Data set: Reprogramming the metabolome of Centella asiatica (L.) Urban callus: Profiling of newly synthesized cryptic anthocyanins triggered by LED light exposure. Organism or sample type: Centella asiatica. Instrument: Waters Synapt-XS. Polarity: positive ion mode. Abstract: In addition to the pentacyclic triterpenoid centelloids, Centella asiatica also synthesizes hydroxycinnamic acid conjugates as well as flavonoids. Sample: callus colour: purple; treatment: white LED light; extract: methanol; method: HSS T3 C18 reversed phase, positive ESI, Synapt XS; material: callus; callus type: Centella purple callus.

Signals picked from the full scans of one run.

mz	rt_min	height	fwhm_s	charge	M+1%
367.275	14.11	5.5e2	3	-	-
362.316	14.11	2.7e2	3	-	-
335.239	14.11	2.6e2	5	-	-
199.194	14.11	3.2e2	10	-	-
333.232	14.11	2.2e2	4	-	-
229.157	14.12	3.6e2	2	-	-
351.238	14.12	3.2e2	9	-	-
171.163	14.13	4.9e2	57	-	-
223.115	14.13	2.2e2	3	-	-
297.266	14.13	3.8e2	3	-	-
166.111	14.13	3.4e2	35	-	-
177.068	14.13	2.8e2	3	-	-
335.250	14.13	2.1e2	4	-	-
207.143	14.14	2.2e2	7	-	-
279.178	14.14	2.2e2	2	-	-
280.118	14.15	3.4e2	2	-	-
172.182	14.15	2.2e2	2	-	-
199.194	14.16	2.8e2	8	-	-
351.240	14.16	4.7e2	2	-	-
342.123	14.16	2.3e2	3	-	-
281.271	14.16	2.1e2	2	-	-
194.132	14.17	2.6e2	17	-	-
283.293	14.17	2.2e2	2	-	-
458.343	14.17	2.2e2	2	-	-
225.153	14.17	2.2e2	3	-	-
224.147	14.18	3.6e2	11	-	-
297.266	14.18	2.9e2	6	-	-
354.307	14.18	5.2e2	2	1	22
206.205	14.18	2.8e2	2	-	-
171.162	14.19	6.0e2	8	-	-
369.252	14.20	2.7e2	2	-	-
359.265	14.21	5.2e2	6	-	-
280.121	14.21	3.4e2	3	-	-
242.303	14.21	4.2e2	3	-	-
281.271	14.22	2.6e2	3	-	-
280.116	14.22	3.0e2	3	-	-
225.151	14.22	2.8e2	3	-	-
396.278	14.23	2.2e2	3	-	-
343.327	14.24	3.4e2	2	-	-
351.236	14.24	2.5e2	1	-	-
242.304	14.24	2.8e2	1	-	-
337.259	14.25	2.2e2	2	-	-
229.159	14.25	4.0e2	8	-	-
224.146	14.26	3.1e2	13	-	-
311.211	14.27	3.2e2	2	-	-
337.291	14.27	2.8e2	3	-	-
242.302	14.28	2.6e2	1	-	-
284.317	14.28	6.0e2	2	-	-
297.266	14.29	3.2e2	3	-	-
319.250	14.29	3.1e2	6	-	-
471.283	14.29	2.4e2	4	-	-
343.362	14.29	2.1e2	2	-	-
242.305	14.30	2.5e2	2	-	-
435.384	14.31	2.3e2	2	-	-
295.249	14.31	7.0e2	4	-	-
333.228	14.31	2.7e2	3	-	-
217.120	14.31	2.2e2	2	-	-
359.269	14.32	5.8e2	13	-	-
170.107	14.32	2.6e2	2	-	-
351.244	14.33	2.6e2	5	-	-
277.238	14.33	2.8e2	2	-	-
330.289	14.34	4.2e2	3	-	-
449.311	14.34	3.5e2	2	-	-
280.123	14.34	2.7e2	2	-	-
423.266	14.34	2.7e2	5	-	-
230.162	14.34	2.4e2	2	-	-
248.189	14.35	4.4e2	20	-	-
351.238	14.35	2.7e2	5	-	-
199.196	14.35	3.0e2	6	-	-
242.302	14.35	3.0e2	8	-	-
225.153	14.35	2.2e2	2	-	-
280.118	14.36	2.6e2	1	-	-
277.197	14.36	2.7e2	4	-	-
170.111	14.36	2.4e2	7	-	-
255.217	14.36	2.2e2	2	-	-
431.284	14.37	2.3e2	3	-	-
297.266	14.37	3.6e2	1	-	-
207.143	14.37	2.6e2	5	-	-
338.298	14.37	2.1e2	4	-	-
230.158	14.37	2.9e2	2	-	-
281.268	14.37	2.4e2	2	-	-
248.185	14.39	4.9e2	2	-	-
166.109	14.39	3.7e2	4	-	-
166.112	14.40	3.0e2	4	-	-
337.260	14.40	2.8e2	3	-	-
359.262	14.40	3.8e2	2	-	-
225.154	14.40	2.3e2	4	-	-
297.263	14.40	2.9e2	3	-	-
319.247	14.40	2.7e2	7	-	-
471.285	14.41	5.6e2	6	-	-
435.393	14.41	2.9e2	7	-	-
351.243	14.42	2.3e2	2	-	-
342.126	14.42	2.4e2	9	-	-
449.300	14.44	7.4e2	13	-	-
338.299	14.44	2.8e2	4	-	-
393.319	14.45	6.7e2	3	1	28
450.294	14.45	2.5e2	4	-	-
229.159	14.46	4.1e2	13	-	-
199.192	14.46	3.1e2	4	-	-
377.287	14.46	2.9e2	2	1	40
